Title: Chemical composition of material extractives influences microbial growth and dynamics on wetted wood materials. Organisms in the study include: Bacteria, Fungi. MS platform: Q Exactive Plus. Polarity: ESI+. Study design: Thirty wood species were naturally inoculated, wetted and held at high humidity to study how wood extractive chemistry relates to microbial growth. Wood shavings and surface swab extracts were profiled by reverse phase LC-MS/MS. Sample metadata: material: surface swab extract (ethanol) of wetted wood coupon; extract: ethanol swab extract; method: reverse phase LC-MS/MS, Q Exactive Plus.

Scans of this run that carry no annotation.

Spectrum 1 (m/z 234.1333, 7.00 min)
	217.1066, 100
	173.0805, 56
	155.0700, 42
	111.0438, 23
	189.0206, 11
	199.0963, 9
	218.1105, 9
	99.9603, 5
	83.0489, 5
	117.9710, 5
	163.0054, 3
	194.9404, 3
	175.9766, 3
	207.0313, 3
	100.1117, 3
	101.0596, 2
	163.9767, 2
	116.9632, 2
	131.9505, 2

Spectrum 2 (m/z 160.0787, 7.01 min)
	113.9635, 100
	118.0316, 57
	75.0259, 44
	92.0524, 31
	97.9686, 26
	133.0647, 17
	72.9370, 15
	141.9584, 14
	136.0421, 12
	56.9424, 9
	74.0419, 8
	128.9505, 6
	127.9790, 6
	55.9346, 5
	96.9609, 5
	117.0701, 3
	93.0364, 3
	135.9449, 3
	119.9572, 3
	89.9394, 3
	95.0852, 3
	117.9345, 3
	101.0595, 2
	117.9594, 2

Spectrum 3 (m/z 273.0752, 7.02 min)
	135.0439, 100
	139.0389, 64
	111.0439, 29
	123.0438, 27
	194.9413, 12
	107.0489, 11
	163.0393, 9
	245.0805, 8
	227.0705, 7
	252.9944, 6
	52.9061, 4

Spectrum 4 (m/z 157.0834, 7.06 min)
	115.9638, 100
	157.0833, 86
	111.9683, 24
	74.9374, 22
	106.9917, 20
	56.9650, 20
	78.9970, 18
	69.0698, 17
	97.0645, 14
	139.1115, 13
	93.0695, 10
	126.9546, 9
	81.0696, 9
	111.0799, 5
	121.1011, 4
	95.0851, 4
	98.9608, 4
	55.0543, 4
	67.0541, 4
	94.9652, 4
	97.1009, 4
	111.1167, 4
	139.0751, 4
	95.9732, 4
	70.9417, 3
	72.9369, 3
	102.0910, 3
	53.9392, 3
	79.0541, 3
	75.0256, 3
	113.9639, 3
	85.0648, 3
	97.9913, 2
	83.0853, 2
	97.9532, 2
	129.0687, 2

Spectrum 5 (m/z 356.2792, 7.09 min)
	161.0957, 100
	249.1843, 91
	177.0908, 36
	176.1191, 28
	118.0773, 20
	160.1242, 4
	250.1874, 4
	162.0993, 4
	175.1119, 3
	159.0806, 3
	147.0549, 2

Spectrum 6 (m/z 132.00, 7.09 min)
	72.9370, 100
	113.9635, 71
	115.9639, 36
	88.0040, 23
	75.0260, 22
	78.9988, 21
	117.9592, 20
	73.0648, 16
	89.0018, 15
	87.0438, 11
	105.0698, 9
	90.9476, 9
	79.9965, 9
	91.0541, 2
	76.0253, 2
	95.0122, 2

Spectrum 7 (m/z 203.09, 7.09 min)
	131.9502, 100
	89.9398, 65
	99.9689, 49
	157.0494, 41
	128.9504, 32
	98.9610, 31
	103.9555, 28
	143.9587, 15
	105.9349, 15
	115.0389, 15
	161.9443, 14
	143.9342, 14
	126.9712, 13
	91.9554, 13
	55.9345, 13
	117.9796, 12
	96.9607, 12
	71.9291, 12
	133.0492, 11
	129.0180, 11
	101.9400, 11
	73.9448, 10
	114.9567, 10
	161.0126, 9
	163.0753, 8
	115.9642, 8
	116.9626, 8
	170.0103, 8
	94.9654, 7
	111.0075, 7
	181.8599, 7
	105.0181, 7
	113.9635, 7
	162.9563, 6
	81.0696, 6
	102.9897, 6

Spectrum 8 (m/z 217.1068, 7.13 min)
	155.0700, 100
	173.0806, 85
	217.1064, 61
	111.0439, 49
	83.0490, 23
	101.0596, 13
	69.0698, 11
	199.0961, 8
	111.1164, 6
	156.0736, 6
	174.0840, 4
	55.0543, 4
	128.9505, 4
	129.0544, 4
	157.9654, 3
	89.0594, 2
	85.0646, 2
	127.0750, 2

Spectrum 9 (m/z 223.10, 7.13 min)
	149.0231, 100
	69.0335, 27
	126.0184, 24
	179.0334, 15
	177.0542, 14
	207.0285, 11
	196.0599, 8
	99.0439, 5
	178.0489, 5
	151.0385, 5
	150.0265, 5
	123.0438, 4
	141.9584, 4
	206.0440, 4
	98.0233, 4
	153.0543, 4
	86.0597, 3
	113.9633, 3
	163.9977, 3
	182.0083, 3
	97.9684, 3
	125.0231, 3
	70.0284, 3
	137.9637, 2
	124.0024, 2
	168.0652, 2
	165.0179, 2
	150.0547, 2
	182.0443, 2

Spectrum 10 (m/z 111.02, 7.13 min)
	70.0125, 100
	61.0074, 84
	56.9650, 79
	88.0041, 78
	78.9988, 61
	89.0017, 38
	79.0178, 36
	79.9966, 24
	98.9613, 20
	69.0699, 18
	87.0039, 15
	72.9369, 15
	77.9986, 15
	93.0699, 13
	91.0539, 10
	95.0121, 10
	83.9966, 6
	77.0201, 6
	97.0096, 4
	55.0543, 4
	100.9567, 4
	86.0065, 4
	90.9471, 3
	97.9685, 3
	97.9533, 3
	70.9418, 3
	74.9372, 3
	86.0252, 3
	95.0490, 3
	57.9349, 2
	82.9964, 2
	68.9935, 2

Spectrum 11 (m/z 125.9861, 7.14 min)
	84.9595, 100
	81.0698, 55
	89.9398, 24
	109.1009, 22
	67.9349, 21
	79.0540, 17
	109.0646, 16
	67.0541, 14
	109.0282, 13
	85.0645, 11
	85.9454, 11
	56.9650, 10
	84.9373, 7
	108.9613, 6
	80.9926, 5
	111.0202, 5
	81.0333, 5
	107.9501, 5
	107.0853, 5
	71.9291, 4
	83.0487, 4
	55.0542, 4
	99.0805, 3
	121.9659, 3
	78.9966, 3
	69.0334, 3
	82.0179, 3
	87.8928, 3
	91.0540, 3
	71.0487, 3
	59.0379, 2
	60.9864, 2

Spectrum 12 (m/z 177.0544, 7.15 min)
	149.0232, 100
	128.9506, 39
	96.9609, 38
	117.9346, 17
	135.9452, 12
	114.9714, 10
	55.9346, 9
	107.9503, 8
	113.9636, 7
	150.0266, 6
	118.0317, 6
	158.9608, 6
	70.9578, 6
	89.9398, 5
	75.0259, 4
	124.9672, 3
	106.9917, 2
	72.9370, 2
	88.9681, 2
	159.9455, 2
	131.0854, 2

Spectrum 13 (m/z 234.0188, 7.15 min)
	217.1067, 100
	173.0806, 58
	155.0701, 36
	111.0439, 22
	199.0959, 11
	189.0208, 6
	100.1121, 5
	83.0490, 3
	116.9633, 3
	175.9768, 3
	218.1109, 3
	101.0598, 2
	145.9663, 2
	163.0052, 2
	99.9604, 2
	194.9402, 2
	193.9303, 2
	113.9634, 2
	117.9712, 2

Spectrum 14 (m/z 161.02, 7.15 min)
	118.0317, 100
	113.9635, 91
	84.9596, 78
	133.0646, 67
	75.0261, 62
	92.0525, 49
	97.9687, 20
	99.9690, 19
	98.9611, 18
	136.0426, 16
	117.9795, 14
	74.0418, 13
	72.9370, 12
	117.0700, 11
	101.0594, 10
	141.9582, 9
	119.9572, 5
	56.9423, 5
	76.0256, 5
	114.9560, 5
	114.9660, 5
	125.9862, 4
	119.0314, 4
	120.0285, 4
	134.0683, 3
	127.9792, 3
	115.9637, 3
	77.0229, 3
	76.0296, 2
	89.0413, 2

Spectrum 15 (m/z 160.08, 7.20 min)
	113.9636, 100
	118.0317, 81
	75.0260, 56
	92.0525, 42
	97.9687, 21
	133.0645, 17
	72.9371, 16
	136.0423, 13
	74.0420, 11
	141.9583, 9
	128.9509, 7
	56.9425, 7
	55.9347, 7
	96.9608, 6
	117.9346, 4
	127.9791, 4
	117.9594, 4
	114.9645, 4
	93.0365, 4
	90.9476, 3
	135.9454, 3

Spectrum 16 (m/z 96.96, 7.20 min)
	56.9651, 100
	79.0542, 14
	70.0124, 14
	70.9415, 9
	55.0544, 8
	78.9970, 8
	61.0072, 7
	67.0541, 7
	71.9405, 6
	62.8907, 6
	80.0769, 5
	55.0181, 5

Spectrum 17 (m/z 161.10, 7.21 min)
	118.0317, 100
	84.9595, 88
	133.0645, 73
	75.0259, 72
	92.0524, 52
	113.9636, 50
	99.9690, 26
	98.9612, 19
	117.9794, 17
	136.0424, 15
	117.0699, 14
	72.9371, 12
	97.9687, 11
	74.0419, 11
	119.0318, 11
	76.0254, 11
	114.9661, 10
	125.9861, 9
	101.0595, 9
	115.9637, 5
	119.9573, 5
	120.0282, 5
	93.0521, 5
	114.9556, 4
	93.0363, 4
	116.9719, 4
	56.9422, 4
	143.0853, 3
	119.0850, 3
	134.0688, 3
	57.9349, 3
	105.0694, 3
	80.0598, 2
	74.9369, 2
	93.9797, 2
	77.0226, 2

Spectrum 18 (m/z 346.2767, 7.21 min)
	75.0260, 100
	286.2189, 65
	304.2299, 27
	117.0727, 14
	93.0364, 10
	230.2102, 4
	242.2310, 3
	287.2226, 2
	305.2321, 2
	89.0417, 2

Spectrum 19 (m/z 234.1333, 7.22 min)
	217.1068, 100
	173.0808, 60
	155.0702, 41
	111.0441, 19
	189.0197, 9
	218.1107, 7
	83.0489, 7
	207.0315, 6
	117.9708, 6
	199.0967, 6
	101.0595, 6
	100.1119, 3
	174.0846, 3
	144.9940, 2
	194.9408, 2
	163.0053, 2
	113.9633, 2
	72.9370, 2

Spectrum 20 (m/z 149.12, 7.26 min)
	73.0647, 100
	59.0493, 56
	121.0282, 45
	132.0032, 28
	130.9660, 28
	89.9398, 15
	105.0330, 11
	104.0083, 9
	122.0192, 9
	65.0385, 5
	112.9554, 5
	131.0490, 3
	113.9635, 3
	93.0331, 3
	74.0677, 2
	87.0438, 2
	72.9371, 2

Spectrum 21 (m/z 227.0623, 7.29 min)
	145.9295, 100
	163.9399, 94
	128.9506, 37
	96.9609, 34
	69.0335, 28
	135.9451, 26
	105.9344, 19
	227.0633, 18
	143.9589, 18
	99.9689, 16
	186.9566, 13
	73.9446, 13
	117.9793, 13
	114.9717, 11
	128.0233, 8
	55.9345, 8
	126.0185, 8
	181.0374, 7
	70.0367, 7
	113.9634, 7
	209.0333, 6
	101.9646, 6
	69.0696, 6
	145.9544, 5
	98.9609, 5
	117.9345, 5
	114.9562, 5
	79.0541, 5
	177.9556, 5
	224.0556, 5
	101.9389, 4
	119.9750, 4
	93.0696, 4
	121.1013, 4
	95.0854, 4
	141.9580, 4

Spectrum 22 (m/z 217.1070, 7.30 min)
	155.0700, 100
	173.0806, 85
	217.1066, 65
	111.0439, 50
	83.0490, 22
	101.0596, 11
	69.0699, 9
	199.0959, 8
	111.1163, 7
	55.0543, 5
	89.0594, 4
	156.0735, 4
	174.0840, 4
	129.0546, 4
	127.0750, 2
	128.9502, 2

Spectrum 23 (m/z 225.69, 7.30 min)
	69.0334, 100
	126.0183, 68
	180.0372, 67
	127.0218, 65
	70.0367, 62
	208.0317, 52
	197.0634, 35
	99.9689, 21
	179.0534, 21
	152.0417, 20
	100.0469, 19
	207.0475, 19
	124.0470, 16
	151.0580, 15
	99.0437, 14
	143.9582, 14
	209.0338, 13
	154.0577, 11
	165.0006, 11
	123.0438, 11
	183.0115, 10
	169.0685, 10
	98.0231, 10
	179.0336, 8
	86.0597, 6
	143.9340, 6
	155.0534, 5
	181.0394, 5
	114.9558, 5
	99.0266, 5
	183.0479, 5
	125.0063, 4
	128.0229, 4
	198.0479, 4

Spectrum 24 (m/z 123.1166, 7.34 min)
	70.0126, 100
	61.0074, 86
	56.9650, 53
	79.0177, 39
	81.0698, 24
	95.0488, 21
	79.0539, 15
	123.1169, 10
	67.0542, 5
	86.0254, 4
	95.0854, 4
	77.0382, 3
	77.0200, 2
	105.0333, 2
	82.0729, 2
	111.9329, 2
	79.8930, 2
	70.9801, 2
	63.9605, 2

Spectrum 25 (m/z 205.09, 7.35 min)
	149.0233, 100
	145.9296, 83
	163.9400, 78
	96.9609, 36
	128.9504, 29
	55.9347, 18
	135.9452, 16
	105.9347, 14
	73.9447, 10
	57.0699, 10
	117.9346, 9
	114.9712, 8
	101.9397, 7
	186.9556, 6
	141.9586, 4
	177.9550, 3
	113.9638, 3
	164.0007, 3
	74.9526, 3
	87.0437, 3
	146.9317, 2
	145.0647, 2

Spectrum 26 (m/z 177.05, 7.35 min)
	149.0231, 100
	96.9608, 31
	128.9506, 28
	117.9346, 14
	114.9713, 10
	135.9452, 9
	107.9503, 7
	55.9346, 6
	158.9609, 6
	118.0315, 6
	150.0265, 6
	113.9635, 5
	75.0260, 5
	89.9399, 5
	70.9578, 4
	141.9583, 2
	72.9369, 2

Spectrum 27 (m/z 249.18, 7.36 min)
	161.0958, 100
	118.0775, 29
	176.1192, 10
	160.1236, 7
	162.0994, 5
	133.1006, 3
	242.0019, 3

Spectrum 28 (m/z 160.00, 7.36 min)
	113.9635, 100
	118.0317, 80
	75.0260, 55
	92.0525, 42
	97.9686, 26
	72.9370, 18
	136.0423, 13
	133.0647, 13
	74.0419, 12
	141.9583, 12
	96.9607, 11
	55.9346, 10
	56.9424, 10
	128.9507, 9
	127.9785, 7
	117.9346, 6
	93.0363, 5
	135.9451, 5
	117.9591, 5
	89.9396, 4
	117.0710, 4
	107.9497, 3
	101.0599, 2

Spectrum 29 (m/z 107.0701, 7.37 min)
	91.0539, 100
	79.0540, 88
	105.0697, 51
	95.0489, 12
	95.8646, 11
	80.0499, 10

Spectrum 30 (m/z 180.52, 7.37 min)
	169.0092, 100
	160.0040, 57
	160.9935, 43
	151.9882, 34
	98.9610, 33
	113.9636, 28
	111.9682, 18
	119.9911, 14
	69.0333, 14
	170.0101, 12
	139.9631, 11
	105.0333, 11
	150.9992, 9
	116.9718, 8
	125.0107, 8
	95.9733, 8
	123.0439, 7
	89.0596, 7
	139.9876, 7
	72.9368, 4
	128.9963, 4
	146.0066, 3
	126.0186, 3
	56.9650, 3
	157.0032, 3
	161.0231, 3
	107.0703, 3
	132.0095, 3
	109.0283, 3
	126.9680, 3
	121.1014, 3
	98.0236, 3

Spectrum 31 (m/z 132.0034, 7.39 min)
	72.9370, 100
	113.9636, 72
	115.9639, 71
	88.0041, 35
	117.9593, 34
	75.0260, 30
	89.0019, 21
	87.0439, 19
	78.9988, 17
	73.0647, 16
	105.0696, 13
	79.9963, 13
	90.9477, 8
	98.9609, 5
	91.0540, 5
	83.9965, 5
	93.0362, 3
	86.0597, 3
	76.0256, 3
	114.0550, 3
	86.0064, 2
	71.9403, 2
	103.0541, 2
	128.9081, 2
	97.0095, 2

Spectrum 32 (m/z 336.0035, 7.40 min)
	279.9536, 100
	224.0549, 25
	308.9543, 12
	114.0913, 12
	294.0201, 10
	149.0230, 6
	295.9884, 6
	58.8971, 4

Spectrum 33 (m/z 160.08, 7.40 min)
	113.9635, 100
	118.0317, 79
	75.0260, 57
	92.0524, 42
	97.9686, 26
	133.0645, 17
	72.9370, 16
	136.0423, 15
	141.9583, 13
	74.0419, 12
	56.9425, 8
	55.9346, 7
	96.9607, 6
	127.9793, 5
	128.9507, 5
	117.0712, 5
	117.9347, 4
	119.0312, 4
	93.0364, 3
	135.9448, 3
	90.9472, 3

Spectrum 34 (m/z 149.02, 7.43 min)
	149.0231, 100
	73.0647, 36
	59.0493, 20
	121.0282, 14
	130.9661, 9
	132.0032, 9
	89.9397, 7
	105.0334, 4
	122.0188, 3
	104.0084, 3
	65.0385, 2
	122.0316, 1
	93.0332, 1
	130.0078, 1
	87.0437, 1
	96.0322, 1
	72.9369, 1
	105.9629, 1
	112.9556, 1

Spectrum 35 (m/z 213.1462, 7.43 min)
	150.0167, 100
	161.0232, 88
	154.9667, 74
	213.1470, 61
	84.9596, 54
	141.0117, 52
	152.0180, 47
	141.0006, 28
	159.0219, 27
	95.0854, 26
	170.0284, 23
	95.0493, 20
	113.9402, 20
	135.1167, 19
	157.0259, 18
	131.9510, 15
	149.9595, 13
	131.9289, 13
	81.0210, 12
	69.0697, 12
	70.9733, 11

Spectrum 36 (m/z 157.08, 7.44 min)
	115.9640, 100
	157.0836, 83
	106.9919, 24
	74.9375, 23
	69.0700, 21
	111.9682, 19
	78.9971, 19
	56.9651, 17
	139.1110, 16
	97.0647, 12
	95.0855, 11
	75.0258, 11
	93.0697, 10
	121.1012, 9
	111.0802, 6
	81.0697, 5
	97.1013, 5
	94.9654, 5
	113.9634, 5
	126.9554, 5
	102.0914, 5
	115.9392, 4
	111.1165, 4
	139.0760, 4
	55.0544, 4
	70.9416, 3
	72.9368, 3
	83.0853, 3
	88.9528, 3
	67.0540, 3
	53.9391, 2
	119.8796, 2
	148.9654, 2
	139.9639, 2
	129.9790, 2
	79.0541, 2

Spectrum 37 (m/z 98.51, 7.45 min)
	56.9650, 100
	61.0074, 41
	81.0698, 39
	70.0126, 38
	72.9370, 30
	79.0177, 18
	71.0490, 16
	78.9988, 15
	77.9985, 15
	88.0042, 14
	79.0540, 11
	90.9474, 9
	87.0035, 6
	70.9803, 3
	82.9964, 3
	74.9372, 3
	71.9401, 3
	68.9933, 3

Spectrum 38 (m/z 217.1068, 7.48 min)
	155.0700, 100
	173.0806, 84
	217.1064, 66
	111.0438, 52
	83.0489, 23
	101.0595, 10
	69.0697, 10
	199.0959, 8
	174.0840, 5
	96.9606, 5
	156.0734, 5
	129.0544, 4
	128.9507, 4
	111.1163, 4
	55.0543, 4
	89.0595, 4
	112.0472, 2

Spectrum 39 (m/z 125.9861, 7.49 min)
	84.9595, 100
	81.0698, 66
	67.9347, 28
	79.0540, 24
	109.0646, 23
	111.0203, 19
	83.0488, 19
	109.1009, 19
	108.9614, 11
	67.0541, 10
	85.0645, 10
	109.0280, 10
	84.9371, 10
	85.9452, 10
	89.9397, 9
	81.0331, 7
	107.0851, 7
	56.9648, 6
	53.0390, 6
	79.0981, 5
	99.0799, 4
	55.0545, 4

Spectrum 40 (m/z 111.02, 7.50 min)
	70.0125, 100
	61.0074, 95
	88.0040, 91
	56.9650, 90
	78.9988, 69
	79.0177, 35
	89.0016, 29
	79.9964, 27
	69.0700, 21
	77.9986, 18
	72.9370, 17
	98.9610, 17
	93.0698, 15
	87.0040, 14
	95.0119, 12
	83.9967, 6
	97.0095, 5
	57.9349, 5
	97.9535, 5
	70.9805, 4
	74.9373, 4
	55.0543, 4
	70.9417, 4
	55.0180, 4
	90.9476, 4
	68.9936, 3
	100.9567, 3
	95.0491, 3
	67.0541, 3
	75.0258, 3
	96.0095, 3
	91.0543, 2
	93.0024, 2
	75.0103, 2
